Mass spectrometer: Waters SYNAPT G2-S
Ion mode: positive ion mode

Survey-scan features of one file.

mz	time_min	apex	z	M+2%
108.9615	3.90	2.1e2	-	-
202.8973	3.90	2.0e2	-	-
201.8872	3.97	5.3e2	-	-
263.9029	3.97	3.9e2	-	-
262.8562	3.97	3.7e2	-	-
215.9775	3.97	3.4e2	-	-
207.9831	3.97	2.8e2	-	-
100.9327	3.97	2.6e2	-	-
174.9381	3.97	2.2e2	-	-
161.0945	3.97	2.1e2	-	-
259.9412	3.97	1.9e2	-	-
239.9575	3.97	1.8e2	-	-
257.1356	4.03	9.7e2	-	-
209.9411	4.03	7.0e2	-	-
131.9666	4.03	2.7e2	-	-
220.9271	4.03	2.6e2	-	-
101.9577	4.03	1.5e2	-	-
253.9269	4.03	1.4e2	-	-
119.9581	4.03	1.1e2	-	-
124.9554	4.11	7.5e2	-	-
172.9767	4.11	7.4e2	-	-
193.9162	4.11	7.3e2	-	-
477.1474	4.11	6.3e2	-	-
266.9146	4.11	5.4e2	-	-
210.9396	4.11	2.2e2	-	-
291.8655	4.11	2.2e2	-	-
139.9642	4.11	1.1e2	-	-
241.0684	4.17	1.0e3	-	-
197.9163	4.17	5.0e2	-	-
185.9280	4.17	4.6e2	-	-
189.9449	4.17	2.0e2	-	-
223.1289	4.17	1.9e2	-	-
553.1775	4.25	1.3e3	-	-
527.1991	4.25	5.8e2	-	-
291.8566	4.25	4.7e2	-	-
127.9789	4.25	2.0e2	-	-
329.8431	4.25	1.5e2	-	-
286.0535	4.30	9.8e2	-	-
171.1505	4.30	7.5e2	-	-
283.0785	4.30	4.9e2	-	-
309.1656	4.30	4.5e2	-	-
196.8868	4.30	3.6e2	-	-
110.9606	4.30	3.4e2	-	-
165.9226	4.30	2.9e2	-	-
361.2170	4.30	2.9e2	-	-
149.9534	4.30	2.5e2	-	-
179.9375	4.30	2.5e2	-	-
195.1208	4.30	2.3e2	-	-
265.1408	4.30	2.2e2	-	-
221.0749	4.30	1.8e2	-	-
479.1413	4.30	1.7e2	-	-
121.9570	4.30	1.5e2	-	-
313.1615	4.36	1.4e3	-	-
101.9401	4.36	5.8e2	-	-
157.0840	4.36	5.2e2	-	-
166.9584	4.36	5.2e2	-	-
109.9695	4.36	2.9e2	-	-
228.8823	4.36	2.3e2	-	-
125.9733	4.36	2.1e2	-	-
149.9266	4.36	2.0e2	-	-
255.0574	4.44	1.6e3	-	-
141.9714	4.44	9.7e2	-	-
326.9822	4.44	9.2e2	-	-
171.1007	4.44	8.0e2	-	-
288.0527	4.44	7.9e2	-	-
127.9924	4.44	6.4e2	-	-
247.0275	4.44	6.1e2	-	-
196.0386	4.44	5.7e2	-	-
270.9122	4.44	4.2e2	-	-
182.9619	4.44	2.9e2	-	-
116.9683	4.44	1.9e2	-	-
313.8802	4.50	3.1e2	-	-
375.8481	4.50	2.7e2	-	-
479.2772	4.50	2.0e2	-	-
191.9313	4.58	5.9e2	-	-
271.0823	4.58	3.6e2	-	-
149.9562	4.58	2.9e2	-	-
396.7891	4.58	2.0e2	-	-
172.8606	4.58	1.6e2	-	-
171.1491	4.63	7.9e2	-	-
174.1270	4.63	4.4e2	-	-
251.9052	4.63	3.5e2	-	-
210.9284	4.63	3.4e2	-	-
130.0082	4.63	2.8e2	-	-
296.9028	4.63	2.7e2	-	-
216.9410	4.63	1.8e2	-	-
104.9551	4.63	1.4e2	-	-
286.9201	4.71	1.5e3	-	-
309.9357	4.71	1.5e3	-	-
138.9900	4.71	9.2e2	-	-
251.8995	4.71	5.0e2	-	-
357.8386	4.71	4.3e2	-	-
149.0245	4.71	3.2e2	-	-
182.9315	4.71	2.9e2	-	-
192.9384	4.71	2.9e2	-	-
115.9399	4.71	2.4e2	-	-
267.1335	4.71	2.2e2	-	-
115.9789	4.71	1.7e2	-	-
223.9064	4.77	7.9e2	-	-
100.5107	4.77	4.6e2	-	-
381.0774	4.77	3.7e2	-	-
143.9592	4.77	3.6e2	-	-
156.9641	4.77	3.3e2	-	-
367.8249	4.77	3.0e2	-	-
402.8050	4.77	2.4e2	-	-
273.8547	4.77	2.2e2	-	-
240.3900	4.77	1.6e2	-	-
198.9135	4.77	1.3e2	-	-
121.9589	4.77	1.2e2	-	-
161.0957	4.83	4.9e2	-	-
317.8516	4.83	2.6e2	-	-
110.0091	4.83	2.4e2	-	-
104.0085	4.83	2.3e2	-	-
178.1222	4.83	1.9e2	-	-
218.1090	4.83	1.2e2	-	-
184.8850	4.91	1.0e3	-	-
246.8932	4.91	6.1e2	-	-
405.2441	4.91	4.0e2	-	-
230.8890	4.91	3.9e2	-	-
140.9949	4.91	3.5e2	-	-
282.2202	4.91	3.4e2	-	-
182.0574	4.91	3.0e2	-	-
248.9036	4.91	2.8e2	-	-
132.9549	4.91	2.4e2	-	-
331.8804	4.91	2.3e2	-	-
139.9620	4.91	2.0e2	-	-
307.9419	4.91	1.4e2	-	-
135.9456	4.91	1.2e2	-	-
116.9500	4.91	1.0e2	-	-
124.0872	4.96	3.8e2	-	-
168.9171	4.96	3.3e2	-	-
252.8970	4.96	3.0e2	-	-
213.1114	4.96	2.4e2	-	-
197.9045	4.96	2.2e2	-	-
199.9420	4.96	2.0e2	-	-
158.1173	4.96	1.8e2	-	-
249.1081	4.96	1.7e2	-	-
193.9290	4.96	1.7e2	-	-
119.9572	4.96	1.3e2	-	-
196.9110	5.04	8.9e2	-	-
266.9115	5.04	4.3e2	-	-
273.8870	5.04	3.8e2	-	-
221.1628	5.04	1.5e2	-	-
301.0742	5.10	5.4e2	-	-
250.9533	5.10	4.6e2	-	-
311.9316	5.10	3.2e2	-	-
255.8785	5.10	3.2e2	-	-
331.8843	5.10	2.8e2	-	-
192.9202	5.10	2.5e2	-	-
216.9314	5.10	2.3e2	-	-
210.1118	5.10	2.2e2	-	-
226.1576	5.10	2.2e2	-	-
133.9749	5.10	2.0e2	-	-
523.3044	5.10	1.9e2	-	-
134.0094	5.18	1.1e3	-	-
156.8900	5.18	8.5e2	-	-
262.8569	5.18	5.0e2	-	-
219.9283	5.18	5.0e2	-	-
199.1801	5.18	4.7e2	-	-
133.9121	5.18	4.5e2	-	-
125.0043	5.18	4.1e2	-	-
206.9469	5.18	3.9e2	-	-
193.9503	5.18	3.1e2	-	-
251.9080	5.18	3.1e2	-	-
141.0720	5.18	2.1e2	-	-
389.8102	5.18	1.5e2	-	-
287.9177	5.24	4.0e2	-	-
385.8356	5.24	2.7e2	-	-
225.9107	5.24	2.3e2	-	-
411.7557	5.24	2.1e2	-	-
270.9176	5.24	2.0e2	-	-
311.8358	5.24	1.8e2	-	-
100.9318	5.24	1.5e2	-	-
196.9167	5.29	3.8e2	-	-
192.9248	5.29	3.5e2	-	-
127.9788	5.29	2.4e2	-	-
142.9664	5.37	1.2e3	-	-
152.9222	5.37	3.7e2	-	-
213.8877	5.37	3.2e2	-	-
126.9602	5.37	2.9e2	-	-
218.8682	5.37	2.4e2	-	-
149.0591	5.37	2.3e2	-	-
445.8007	5.37	2.0e2	-	-
408.8520	5.37	1.7e2	-	-
269.8749	5.37	1.5e2	-	-
158.9614	5.43	1.8e3	-	-
188.9377	5.43	6.8e2	-	-
291.8583	5.43	3.9e2	-	-
367.8259	5.43	3.2e2	-	-
295.8689	5.43	2.1e2	-	-
375.8119	5.43	1.9e2	-	-
117.9350	5.51	1.5e3	-	-
270.9075	5.51	8.1e2	-	-
131.9504	5.51	7.1e2	-	-
234.8617	5.51	3.7e2	-	-
159.9611	5.51	2.4e2	-	-
288.9219	5.51	2.1e2	-	-
375.8510	5.51	2.0e2	-	-
181.9327	5.56	1.6e3	-	-
756.1159	5.56	1.4e3	-	-
357.8421	5.56	5.7e2	-	-
242.8909	5.56	4.7e2	-	-
237.9374	5.56	4.0e2	-	-
105.9627	5.56	2.6e2	-	-
212.8802	5.56	2.6e2	-	-
288.8607	5.56	2.6e2	-	-
206.9477	5.56	2.3e2	-	-
363.8637	5.56	1.9e2	-	-
156.0423	5.64	6.1e2	-	-
647.6676	5.64	4.8e2	-	-
275.8875	5.64	3.7e2	-	-
145.9298	5.64	2.9e2	-	-
131.9699	5.64	2.7e2	-	-
168.9251	5.64	2.3e2	-	-
216.9331	5.64	2.2e2	-	-
308.8588	5.64	1.7e2	-	-
145.9537	5.64	1.4e2	-	-
269.9108	5.70	1.4e3	-	-
290.8575	5.70	1.3e3	-	-
307.8596	5.70	7.2e2	-	-
258.8855	5.70	3.2e2	-	-
112.9671	5.70	2.6e2	-	-
289.1392	5.76	7.8e2	-	-
714.5328	5.76	7.5e2	-	-
197.9093	5.76	5.6e2	-	-
647.8314	5.76	5.5e2	-	-
220.9327	5.76	4.2e2	-	-
783.3934	5.76	3.8e2	-	-
178.9094	5.76	1.9e2	-	-
189.9438	5.76	1.8e2	-	-
725.5227	5.84	1.1e3	-	-
720.3560	5.84	9.5e2	-	-
279.0928	5.84	8.6e2	-	-
331.2079	5.84	8.3e2	-	-
755.3700	5.84	8.1e2	-	-
179.0633	5.84	4.8e2	-	-
235.1294	5.84	3.8e2	-	-
449.2700	5.84	3.6e2	-	-
217.8595	5.84	3.0e2	-	-
170.0963	5.89	1.0e3	-	-
267.1190	5.89	6.0e2	-	-
613.0251	5.89	4.9e2	-	-
237.1094	5.97	1.2e3	-	-
215.1257	5.97	6.4e2	-	-
117.9596	6.03	8.2e2	-	-
142.9663	6.11	1.0e3	-	-
292.9835	6.11	9.7e2	-	-
191.1035	6.11	6.2e2	-	-
810.6677	6.23	1.8e3	-	-
777.1955	6.23	1.4e3	-	-
843.4113	6.31	1.3e3	-	-
315.1764	6.45	1.3e3	-	-
130.9665	6.51	9.4e2	-	-
250.8994	6.51	9.3e2	-	-
112.9561	6.59	1.4e3	-	-
233.0771	6.59	1.1e3	-	-
208.9434	6.59	9.4e2	-	-
785.5749	6.59	5.8e2	-	-
833.5836	6.65	1.4e3	-	-
798.0863	6.65	8.6e2	-	-
290.8575	6.65	7.0e2	-	-
734.5651	6.71	1.6e3	-	-
848.3627	6.71	1.4e3	-	-
399.7676	6.71	1.1e3	-	-
184.0730	6.79	1.2e3	-	-
849.5928	6.79	1.1e3	-	-
812.5975	6.79	1.0e3	-	-
463.2670	6.79	9.4e2	-	-
847.3288	6.79	7.5e2	-	-
239.0885	6.79	7.2e2	-	-
261.1470	6.93	1.4e3	-	-
114.9687	6.93	1.0e3	-	-
319.1931	6.93	8.3e2	-	-
816.6950	6.93	6.7e2	-	-
187.1261	6.93	5.7e2	-	-
786.6484	6.99	6.4e2	-	-
156.0420	6.99	5.3e2	-	-
118.0658	7.07	5.1e2	-	-
412.7756	7.13	1.2e3	-	-
426.3168	7.13	1.1e3	2	-
233.1143	7.13	1.1e3	-	-
538.2766	7.13	9.8e2	-	-
335.1819	7.13	9.7e2	-	-
125.9864	7.13	7.6e2	-	-
103.9559	7.13	5.5e2	-	-
321.2077	7.19	1.2e3	-	-
319.1887	7.19	6.9e2	-	-
400.2696	7.19	6.0e2	-	-
135.1175	7.19	4.8e2	-	-
199.1804	7.19	4.5e2	-	-
616.3649	7.27	1.7e3	-	-
811.6713	7.27	1.5e3	-	-
536.3102	7.33	6.6e2	-	-
333.2041	7.41	1.5e3	-	-
480.2769	7.41	9.6e2	-	-
119.0869	7.41	8.4e2	-	-
829.5551	7.41	7.0e2	-	-
812.6259	7.41	6.6e2	-	-
102.9547	7.41	5.8e2	-	-
769.5516	7.41	5.5e2	-	-
810.6502	7.47	6.3e2	-	-
398.8400	7.47	5.9e2	-	-
235.1672	7.55	1.3e3	-	-
498.2860	7.55	1.1e3	-	-
220.1120	7.55	5.2e2	-	-
471.9394	7.61	1.0e3	-	-
834.6037	7.61	1.0e3	-	-
776.5564	7.61	7.5e2	-	-
179.0637	7.61	5.9e2	-	-
769.4667	7.67	1.2e3	-	-
117.9597	7.75	1.3e3	-	-
725.4614	7.75	1.1e3	-	-
293.1711	7.81	1.8e3	-	-
479.3306	7.81	8.8e2	-	-
215.1250	7.81	6.7e2	-	-
507.3624	7.81	6.5e2	-	-
627.9074	7.89	1.4e3	-	-
583.8818	7.95	1.6e3	-	-
834.5907	7.95	1.3e3	-	-
667.3985	8.04	1.5e3	-	-
759.5664	8.04	1.5e3	-	-
133.0639	8.10	1.5e3	-	-
703.5691	8.10	1.4e3	-	-
555.3337	8.10	1.2e3	-	-
398.3370	8.10	1.2e3	-	-
560.3265	8.10	1.1e3	-	-
126.9601	8.10	8.1e2	-	-
751.9852	8.16	1.6e3	2	-
549.9892	8.24	1.8e3	-	-
768.5479	8.24	1.3e3	-	-
581.3509	8.30	1.6e3	-	-
170.0962	8.30	1.5e3	-	-
264.2681	8.30	1.4e3	-	-
837.5513	9.89	1.6e3	-	-
767.0825	10.03	1.6e3	-	-
767.5125	10.09	1.8e3	-	-
824.7728	10.15	1.6e3	-	-
778.6815	10.38	1.7e3	-	-
782.0946	10.44	1.7e3	-	-
733.9638	10.44	1.7e3	-	-
832.0376	10.44	1.6e3	-	-
807.7149	10.44	1.6e3	-	-
803.4975	10.52	1.7e3	-	-
817.0306	10.58	1.7e3	-	-
811.6980	10.58	1.7e3	-	-
753.2976	10.58	1.7e3	-	-
847.5529	10.64	1.7e3	-	-
773.6789	10.86	1.6e3	-	-
677.4244	10.86	1.4e3	-	-
735.4892	10.92	1.6e3	-	-
665.4117	10.92	1.6e3	-	-
690.4490	11.00	1.8e3	-	-
847.5354	11.00	1.8e3	-	-
753.0703	11.00	1.8e3	-	-
816.3230	11.00	1.8e3	-	-
817.3115	11.00	1.8e3	-	-
756.8919	11.00	1.6e3	-	-
714.8434	11.06	1.6e3	-	-
694.4360	11.12	1.8e3	-	-
742.9772	11.12	1.5e3	-	-
781.9957	11.12	1.5e3	-	-
712.6682	11.12	1.4e3	-	-
769.5892	11.12	1.2e3	-	-
772.2894	11.26	1.5e3	-	-
763.9775	11.26	1.5e3	-	-
692.4550	11.26	1.3e3	-	-
691.4336	11.34	1.6e3	-	-
792.4975	11.40	1.8e3	-	-
722.4718	11.40	1.8e3	-	-
832.5404	11.40	1.7e3	-	-
781.1047	11.40	1.5e3	-	-
780.7033	11.40	1.3e3	-	-
382.3149	11.40	1.2e3	-	-
279.0927	11.48	1.8e3	-	-
763.4930	11.48	1.8e3	-	-
746.5642	11.48	1.8e3	-	-
713.4650	11.48	1.7e3	-	-
706.4712	11.48	1.6e3	-	-
736.4800	11.48	1.5e3	-	-
695.4564	11.48	1.4e3	-	-
744.9675	11.48	1.4e3	-	-
809.5129	11.48	1.3e3	-	-
720.4681	11.48	1.3e3	-	-
774.5943	11.48	1.1e3	-	-
783.5018	11.54	1.6e3	-	-
671.4256	11.54	1.2e3	-	-
790.5109	11.54	1.2e3	-	-
690.4403	11.54	1.1e3	-	-
811.5225	11.60	1.1e3	-	-
787.5179	11.68	1.4e3	-	-
836.6129	11.82	1.7e3	-	-
748.6766	11.82	1.3e3	-	-
764.5130	11.82	1.3e3	-	-
731.4803	11.82	1.2e3	-	-
743.4868	11.88	1.6e3	-	-
740.2704	11.88	7.8e2	-	-
794.5185	11.96	1.5e3	-	-
279.0926	11.96	1.4e3	-	-
765.1055	11.96	1.3e3	-	-
717.4634	11.96	1.3e3	-	-
